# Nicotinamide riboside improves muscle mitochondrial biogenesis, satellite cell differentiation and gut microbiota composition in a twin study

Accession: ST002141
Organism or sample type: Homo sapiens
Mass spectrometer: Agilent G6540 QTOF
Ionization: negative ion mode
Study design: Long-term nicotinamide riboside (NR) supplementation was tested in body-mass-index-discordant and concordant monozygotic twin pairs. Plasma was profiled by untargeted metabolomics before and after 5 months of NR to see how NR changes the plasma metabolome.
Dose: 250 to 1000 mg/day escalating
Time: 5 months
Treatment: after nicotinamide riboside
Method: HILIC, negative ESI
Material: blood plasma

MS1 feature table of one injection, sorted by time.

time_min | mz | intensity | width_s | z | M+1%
7.94 | 386.993 | 9.1e2 | 18 | - | -
7.95 | 602.993 | 9.2e2 | 9 | - | -
7.95 | 455.002 | 8.7e2 | 12 | - | -
7.95 | 690.996 | 8.5e2 | 8 | - | -
7.95 | 526.995 | 8.3e2 | 13 | - | -
7.95 | 422.995 | 8.1e2 | 13 | - | -
7.96 | 318.986 | 1.2e3 | 13 | - | -
7.96 | 376.992 | 1.1e3 | 23 | - | -
7.96 | 292.989 | 8.9e2 | 17 | - | -
7.97 | 326.991 | 1.1e3 | 54 | - | -
7.97 | 438.999 | 9.3e2 | 13 | - | -
7.97 | 506.989 | 8.3e2 | 7 | - | -
7.97 | 458.993 | 8.2e2 | 17 | - | -
7.98 | 226.994 | 8.8e2 | 11 | - | -
7.99 | 470.997 | 9.5e2 | 4 | - | -
7.99 | 394.992 | 8.7e2 | 25 | - | -
7.99 | 415.000 | 8.6e2 | 5 | - | -
8.01 | 554.995 | 1.0e3 | 10 | - | -
8.01 | 360.993 | 8.9e2 | 13 | - | -
8.01 | 424.992 | 8.1e2 | 14 | - | -
8.02 | 530.998 | 8.9e2 | 29 | - | -
8.02 | 468.994 | 8.3e2 | 23 | - | -
8.03 | 333.001 | 1.1e3 | 5 | - | -
8.03 | 368.990 | 8.8e2 | 7 | - | -
8.03 | 388.995 | 8.1e2 | 9 | - | -
8.05 | 356.998 | 1.1e3 | 11 | - | -
8.05 | 358.996 | 1.0e3 | 27 | - | -
8.06 | 466.993 | 8.4e2 | 9 | - | -
8.08 | 338.990 | 8.6e2 | 4 | - | -
8.08 | 406.993 | 8.1e2 | 12 | - | -
8.09 | 408.995 | 8.9e2 | 11 | - | -
8.11 | 374.995 | 1.0e3 | 4 | - | -
8.12 | 606.818 | 8.2e2 | 8 | - | -
8.14 | 532.992 | 8.9e2 | 5 | - | -
8.14 | 244.988 | 8.8e2 | 17 | - | -
8.15 | 134.865 | 8.9e2 | 15 | - | -
8.16 | 132.868 | 9.1e2 | 13 | - | -
8.18 | 350.992 | 1.1e3 | 50 | - | -
8.20 | 344.981 | 8.9e2 | 10 | - | -
8.20 | 356.989 | 8.1e2 | 4 | - | -
8.21 | 318.987 | 1.2e3 | 23 | - | -
8.21 | 308.997 | 1.1e3 | 20 | - | -
8.21 | 506.996 | 8.3e2 | 6 | - | -
8.21 | 468.987 | 8.0e2 | 4 | - | -
8.24 | 336.989 | 8.1e2 | 17 | - | -
8.25 | 523.002 | 8.4e2 | 10 | - | -
8.25 | 341.001 | 8.2e2 | 2 | - | -
8.26 | 490.995 | 8.5e2 | 20 | - | -
8.27 | 250.994 | 8.3e2 | 11 | - | -
8.28 | 368.987 | 8.7e2 | 4 | - | -
8.30 | 339.007 | 8.5e2 | 4 | - | -
8.31 | 440.998 | 8.2e2 | 9 | - | -
8.32 | 389.001 | 9.0e2 | 7 | - | -
8.32 | 242.944 | 8.1e2 | 8 | - | -
8.32 | 259.001 | 8.1e2 | 22 | - | -
8.33 | 374.989 | 8.8e2 | 24 | - | -
8.33 | 502.996 | 8.3e2 | 4 | - | -
8.34 | 482.993 | 8.8e2 | 9 | - | -
8.36 | 458.992 | 8.9e2 | 12 | - | -
8.36 | 456.995 | 8.9e2 | 5 | - | -
8.36 | 416.994 | 8.5e2 | 9 | - | -
8.37 | 592.994 | 9.4e2 | 6 | - | -
8.37 | 276.993 | 9.3e2 | 13 | - | -
8.38 | 422.998 | 8.9e2 | 31 | - | -
8.41 | 324.992 | 1.0e3 | 14 | - | -
8.42 | 408.997 | 8.5e2 | 6 | - | -
8.42 | 318.989 | 8.1e2 | 7 | - | -
8.42 | 382.995 | 8.0e2 | 39 | - | -
8.43 | 468.987 | 9.6e2 | 5 | - | -
8.45 | 356.997 | 1.0e3 | 23 | - | -
8.45 | 390.999 | 8.8e2 | 41 | - | -
8.45 | 482.999 | 8.1e2 | 19 | - | -
8.46 | 508.991 | 9.0e2 | 28 | - | -
8.46 | 454.998 | 8.7e2 | 9 | - | -
8.46 | 572.998 | 8.3e2 | 28 | - | -
8.47 | 468.995 | 8.7e2 | 6 | - | -
8.49 | 434.991 | 9.6e2 | 6 | - | -
8.49 | 584.990 | 8.1e2 | 6 | - | -
8.50 | 244.990 | 9.5e2 | 11 | - | -
8.50 | 92.007 | 8.1e2 | 21 | - | -
8.51 | 404.996 | 9.1e2 | 24 | - | -
8.53 | 408.994 | 9.6e2 | 11 | - | -
8.53 | 344.990 | 9.3e2 | 9 | - | -
8.53 | 438.998 | 8.9e2 | 7 | - | -
8.55 | 418.995 | 9.5e2 | 49 | - | -
8.56 | 440.999 | 1.1e3 | 11 | - | -
8.57 | 318.990 | 8.5e2 | 9 | - | -
8.58 | 276.993 | 1.1e3 | 30 | - | -
8.61 | 314.995 | 8.6e2 | 4 | - | -
8.61 | 587.003 | 8.1e2 | 25 | - | -
8.62 | 374.993 | 1.1e3 | 14 | - | -
8.62 | 400.989 | 8.9e2 | 4 | - | -
8.64 | 450.995 | 9.2e2 | 15 | - | -
8.65 | 376.990 | 9.6e2 | 16 | - | -
8.65 | 292.991 | 9.0e2 | 6 | - | -
8.65 | 318.984 | 8.7e2 | 16 | - | -
8.65 | 845.009 | 8.5e2 | 13 | - | -
8.65 | 250.997 | 8.1e2 | 6 | - | -
8.66 | 256.986 | 1.0e3 | 24 | - | -
8.66 | 472.998 | 8.8e2 | 32 | - | -
8.66 | 388.996 | 8.3e2 | 12 | - | -
8.66 | 515.001 | 8.2e2 | 10 | - | -
8.67 | 358.996 | 1.1e3 | 28 | - | -
8.67 | 244.987 | 9.7e2 | 6 | - | -
8.68 | 505.001 | 8.1e2 | 26 | - | -
8.69 | 308.998 | 1.2e3 | 27 | - | -
8.69 | 294.987 | 9.3e2 | 6 | - | -
8.69 | 302.990 | 8.9e2 | 7 | - | -
8.70 | 436.996 | 8.1e2 | 20 | - | -
8.72 | 314.990 | 9.8e2 | 11 | - | -
8.72 | 454.997 | 8.5e2 | 10 | - | -
8.72 | 554.998 | 8.2e2 | 26 | - | -
8.72 | 394.994 | 8.1e2 | 11 | - | -
8.73 | 358.997 | 1.0e3 | 20 | - | -
8.74 | 113.989 | 8.4e2 | 5 | - | -
8.75 | 500.991 | 8.3e2 | 12 | - | -
8.78 | 354.994 | 9.0e2 | 15 | - | -
8.78 | 432.993 | 8.9e2 | 11 | - | -
8.78 | 516.994 | 8.5e2 | 20 | - | -
8.78 | 226.994 | 8.3e2 | 29 | - | -
8.78 | 576.994 | 8.3e2 | 15 | - | -
8.86 | 362.990 | 8.2e2 | 5 | - | -
8.87 | 256.986 | 1.0e3 | 4 | - | -
8.87 | 478.997 | 8.8e2 | 6 | - | -
8.88 | 486.997 | 9.2e2 | 15 | - | -
8.89 | 600.997 | 8.0e2 | 31 | - | -
8.90 | 598.998 | 8.1e2 | 10 | - | -
8.91 | 324.992 | 8.9e2 | 13 | - | -
8.93 | 490.996 | 8.9e2 | 20 | - | -
8.94 | 466.997 | 8.2e2 | 16 | - | -
8.94 | 456.995 | 8.2e2 | 16 | - | -
8.94 | 452.995 | 8.1e2 | 25 | - | -
8.95 | 390.995 | 9.2e2 | 7 | - | -
8.96 | 521.000 | 8.6e2 | 36 | - | -
8.97 | 342.989 | 9.4e2 | 26 | - | -
8.97 | 508.987 | 9.1e2 | 7 | - | -
8.97 | 376.986 | 8.9e2 | 4 | - | -
8.98 | 318.989 | 8.6e2 | 7 | - | -
9.00 | 368.992 | 9.2e2 | 31 | - | -
9.00 | 548.996 | 8.4e2 | 5 | - | -
9.01 | 341.002 | 1.2e3 | 2 | - | -
9.01 | 390.999 | 1.0e3 | 9 | - | -
9.02 | 259.002 | 1.0e3 | 8 | - | -
9.02 | 174.957 | 9.6e2 | 5 | - | -
9.02 | 268.987 | 9.5e2 | 9 | - | -
9.02 | 522.998 | 9.1e2 | 34 | - | -
9.02 | 490.991 | 8.3e2 | 7 | - | -
9.02 | 300.993 | 8.1e2 | 15 | - | -
9.04 | 374.993 | 1.1e3 | 11 | - | -
9.04 | 415.002 | 8.3e2 | 7 | - | -
9.05 | 470.992 | 8.4e2 | 15 | - | -
9.06 | 336.993 | 1.0e3 | 12 | - | -
9.06 | 472.995 | 9.7e2 | 18 | - | -
9.06 | 466.997 | 8.4e2 | 14 | - | -
9.09 | 550.995 | 8.8e2 | 42 | - | -
9.09 | 585.002 | 8.3e2 | 8 | - | -
9.10 | 376.987 | 8.2e2 | 4 | - | -
9.11 | 268.989 | 1.1e3 | 12 | - | -
9.12 | 410.995 | 9.8e2 | 6 | - | -
9.15 | 374.991 | 1.0e3 | 20 | - | -
9.15 | 566.997 | 9.4e2 | 37 | - | -
9.15 | 593.000 | 8.2e2 | 15 | - | -
9.17 | 442.994 | 9.1e2 | 15 | - | -
9.17 | 324.994 | 9.1e2 | 11 | - | -
9.18 | 306.998 | 9.2e2 | 16 | - | -
9.19 | 649.000 | 8.1e2 | 10 | - | -
9.20 | 400.990 | 1.0e3 | 13 | - | -
9.21 | 408.992 | 1.0e3 | 26 | - | -
9.21 | 396.996 | 8.4e2 | 9 | - | -
9.21 | 426.996 | 8.1e2 | 21 | - | -
9.22 | 370.994 | 9.8e2 | 6 | - | -
9.22 | 484.995 | 9.3e2 | 18 | - | -
9.22 | 340.997 | 8.6e2 | 4 | - | -
9.22 | 434.993 | 8.0e2 | 12 | - | -
9.23 | 426.986 | 8.1e2 | 7 | - | -
9.24 | 616.993 | 8.0e2 | 12 | - | -
9.25 | 268.985 | 9.4e2 | 6 | - | -
9.25 | 318.982 | 8.1e2 | 7 | - | -
9.27 | 473.000 | 1.0e3 | 17 | - | -
9.27 | 396.993 | 9.7e2 | 6 | - | -
9.27 | 376.991 | 9.1e2 | 26 | - | -
9.27 | 634.999 | 8.1e2 | 21 | - | -
9.28 | 113.988 | 9.5e2 | 11 | - | -
9.28 | 394.989 | 8.7e2 | 9 | - | -
9.29 | 382.999 | 1.0e3 | 8 | - | -
9.30 | 294.985 | 9.3e2 | 13 | - | -
9.30 | 268.987 | 9.1e2 | 19 | - | -
9.30 | 338.991 | 8.8e2 | 8 | - | -
9.32 | 505.000 | 9.6e2 | 30 | - | -
9.33 | 244.987 | 1.1e3 | 28 | - | -
9.33 | 452.995 | 9.4e2 | 19 | - | -
9.33 | 482.993 | 8.4e2 | 7 | - | -
9.33 | 604.994 | 8.2e2 | 7 | - | -
9.33 | 450.998 | 8.1e2 | 15 | - | -
9.34 | 584.996 | 8.5e2 | 18 | - | -
9.34 | 637.004 | 8.0e2 | 2 | - | -
9.35 | 530.998 | 8.7e2 | 15 | - | -
9.35 | 428.993 | 8.6e2 | 2 | - | -
9.35 | 421.002 | 8.5e2 | 8 | - | -
9.36 | 587.003 | 8.2e2 | 9 | - | -
